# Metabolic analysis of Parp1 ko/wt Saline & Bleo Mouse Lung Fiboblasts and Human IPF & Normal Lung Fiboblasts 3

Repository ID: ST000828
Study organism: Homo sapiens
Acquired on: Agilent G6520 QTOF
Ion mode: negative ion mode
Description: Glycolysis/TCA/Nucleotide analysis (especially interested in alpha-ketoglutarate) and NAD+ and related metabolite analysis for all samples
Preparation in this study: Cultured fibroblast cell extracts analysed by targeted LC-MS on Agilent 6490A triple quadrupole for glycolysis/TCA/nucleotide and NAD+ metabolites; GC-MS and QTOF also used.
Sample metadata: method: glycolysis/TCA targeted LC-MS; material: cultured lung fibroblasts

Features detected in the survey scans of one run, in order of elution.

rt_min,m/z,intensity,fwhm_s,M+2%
12.66,224.935,6.3e2,9,-
12.67,427.017,1.3e3,6,-
12.67,258.847,9.5e2,79,-
12.67,188.937,6.4e2,22,-
12.69,468.942,1.1e3,24,-
12.69,204.970,8.3e2,27,-
12.69,340.989,7.8e2,17,-
12.69,296.927,7.3e2,5,-
12.69,508.937,6.2e2,16,-
12.71,364.891,7.1e2,19,-
12.71,426.942,6.5e2,6,-
12.72,978.975,7.7e2,42,-
12.74,280.895,1.2e3,52,-
12.74,231.062,9.8e2,31,-
12.74,420.935,7.8e2,21,-
12.76,256.930,9.0e2,10,-
12.76,235.181,6.4e2,9,-
12.76,246.046,6.1e2,11,-
12.76,327.041,5.9e2,11,-
12.77,253.013,9.1e2,15,-
12.77,337.234,8.8e2,21,-
12.77,551.029,7.7e2,30,-
12.77,306.937,6.9e2,41,-
12.77,574.988,6.8e2,30,-
12.79,232.923,1.4e3,74,-
12.79,143.021,1.3e3,77,-
12.79,130.086,1.2e3,39,-
12.79,983.998,1.2e3,14,-
12.79,171.100,7.7e2,24,-
12.79,253.219,6.5e2,10,-
12.81,227.200,9.7e2,71,-
12.81,368.973,8.7e2,43,-
12.81,282.893,7.3e2,26,-
12.81,526.905,7.0e2,8,-
12.81,286.911,6.2e2,6,-
12.82,386.941,1.7e3,46,-
12.82,492.985,1.1e3,47,-
12.82,550.946,8.8e2,29,-
12.82,171.133,6.1e2,9,-
12.82,320.896,5.8e2,11,-
12.84,208.933,9.6e2,23,-
12.84,322.969,8.1e2,36,-
12.84,258.986,7.9e2,19,-
12.84,298.923,6.3e2,28,-
12.86,127.001,1.2e3,83,-
12.86,426.946,7.7e2,8,-
12.86,693.970,6.9e2,12,-
12.87,135.034,6.2e2,16,-
12.89,402.975,1.2e3,14,-
12.89,468.942,8.5e2,32,-
12.89,532.975,6.8e2,7,-
12.89,378.929,6.0e2,7,-
12.91,469.025,1.6e3,67,-
12.91,224.022,7.2e2,35,-
12.91,129.090,6.4e2,33,-
12.92,176.046,8.5e2,8,-
12.92,253.215,8.4e2,49,-
12.92,581.956,7.4e2,62,-
12.92,526.983,6.5e2,5,-
12.94,281.248,1.4e3,125,-
12.94,959.982,1.4e3,60,-
12.94,286.907,6.3e2,8,-
12.96,509.018,6.0e2,13,-
12.97,444.982,1.1e3,15,-
12.97,145.062,1.0e3,11,-
12.97,388.028,7.0e2,8,-
12.99,282.972,8.3e2,16,-
12.99,364.977,7.8e2,19,-
12.99,426.939,6.3e2,13,-
13.01,551.034,6.3e2,6,-
13.01,340.929,5.8e2,19,-
13.02,386.941,1.6e3,37,-
13.02,280.896,8.5e2,5,-
13.02,257.044,7.4e2,20,-
13.02,204.968,5.9e2,6,-
13.04,299.001,1.0e3,10,-
13.04,508.937,5.8e2,11,-
13.06,121.031,1.1e3,13,-
13.06,171.100,7.7e2,12,-
13.07,193.051,7.9e2,35,-
13.09,253.220,7.3e2,10,-
13.11,258.985,7.7e2,48,-
13.11,1008.007,5.8e2,6,-
13.12,484.909,6.8e2,14,-
13.12,238.967,6.3e2,18,-
13.12,208.070,6.1e2,20,-
13.14,320.973,1.5e3,26,-
13.14,127.003,1.1e3,7,-
13.14,299.007,7.8e2,7,-
13.14,402.978,7.7e2,12,-
13.14,204.970,7.4e2,11,-
13.14,279.231,6.4e2,49,-
13.14,337.235,6.4e2,19,-
13.16,257.045,8.1e2,24,-
13.17,444.977,7.0e2,8,-
13.19,154.941,1.4e3,12,-
13.19,780.026,1.3e3,352,-
13.19,280.893,8.9e2,14,-
13.19,261.060,8.2e2,50,-
13.19,1007.991,6.1e2,29,-
13.21,984.002,1.2e3,60,-
13.21,1080.006,7.6e2,105,-
13.21,1063.020,6.6e2,114,-
13.21,388.937,6.4e2,21,-
13.22,254.961,7.7e2,24,-
13.22,174.990,7.5e2,34,-
13.24,280.895,1.0e3,30,-
13.24,364.891,6.4e2,24,-
13.26,362.899,7.7e2,16,-
13.27,285.097,8.1e2,6,-
13.27,231.062,5.9e2,8,-
13.29,238.886,8.3e2,27,-
13.29,296.928,7.1e2,28,-
13.29,282.890,6.1e2,25,-
13.31,256.854,1.2e3,11,-
13.31,180.925,7.4e2,13,-
13.31,240.885,6.9e2,9,-
13.31,427.012,6.7e2,21,-
13.32,316.805,6.2e2,45,-
13.34,198.968,1.1e3,55,-
13.34,274.128,1.1e3,9,-
13.34,156.986,8.4e2,19,-
13.36,308.100,6.2e2,25,-
13.37,253.217,9.2e2,22,-
13.37,193.054,7.7e2,13,-
13.37,402.901,5.8e2,12,-
13.39,299.005,9.1e2,23,-
13.39,262.934,8.8e2,13,-
13.39,196.053,8.2e2,14,-
13.41,328.898,7.3e2,28,-
13.41,352.941,7.1e2,20,-
13.42,121.029,9.9e2,24,-
13.42,235.178,6.9e2,48,-
13.44,1005.973,8.3e2,15,-
13.44,362.814,6.4e2,15,-
13.44,145.061,5.9e2,6,-
13.44,150.887,5.8e2,10,-
13.46,368.976,7.7e2,11,-
13.46,129.093,6.0e2,6,-
13.47,204.970,1.0e3,21,-
13.47,274.132,8.2e2,8,-
13.47,286.905,7.4e2,26,-
13.49,1063.017,7.9e2,15,-
13.49,340.985,5.9e2,11,-
13.51,258.847,1.2e3,77,-
13.51,246.896,1.2e3,22,-
13.51,224.933,8.0e2,41,-
13.51,352.858,7.4e2,22,-
13.52,362.975,6.3e2,25,-
13.54,280.972,9.0e2,9,-
13.54,262.937,8.6e2,11,-
13.54,982.537,5.9e2,11,-
13.56,256.851,1.3e3,81,-
13.57,286.968,6.9e2,12,-
13.57,709.940,5.9e2,41,-
13.61,130.088,1.2e3,20,-
13.61,304.855,8.6e2,29,-
13.62,258.988,7.5e2,20,-
13.64,238.889,9.0e2,10,-
13.64,156.987,8.6e2,15,-
13.64,1005.964,6.9e2,9,-
13.66,129.090,5.8e2,35,-
13.67,188.938,1.0e3,92,-
13.67,232.920,8.5e2,12,-
13.67,240.880,7.2e2,17,-
13.69,200.888,9.3e2,91,-
13.69,180.928,8.5e2,68,-
13.69,227.202,7.9e2,13,-
13.71,204.968,8.1e2,21,-
13.71,306.031,6.6e2,12,-
13.72,227.101,9.0e2,5,-
13.72,230.915,5.9e2,32,-
13.72,364.819,5.8e2,4,-
13.74,247.036,1.6e3,7,-
13.74,198.892,1.2e3,80,-
13.74,316.802,7.3e2,5,-
13.74,352.860,6.1e2,6,-
13.76,280.972,8.2e2,6,-
13.76,280.892,6.1e2,17,-
13.77,154.944,1.6e3,19,-
13.77,171.101,8.7e2,22,-
13.77,121.032,8.4e2,25,-
13.77,194.943,6.6e2,6,-
13.79,304.855,7.0e2,29,-
13.81,262.934,6.6e2,14,-
13.81,208.073,6.6e2,18,-
13.81,362.817,6.5e2,24,-
13.81,150.884,6.5e2,23,-
13.84,130.086,1.3e3,56,-
13.86,241.216,1.2e3,32,-
13.86,420.777,6.0e2,42,-
13.86,205.055,6.0e2,17,-
13.87,193.043,1.2e3,24,-
13.87,263.009,8.3e2,22,-
13.87,283.067,7.3e2,20,-
13.89,320.970,5.9e2,23,-
13.89,127.003,5.9e2,20,-
13.91,246.897,1.0e3,41,-
13.91,257.044,7.0e2,32,-
13.91,269.244,6.4e2,9,-
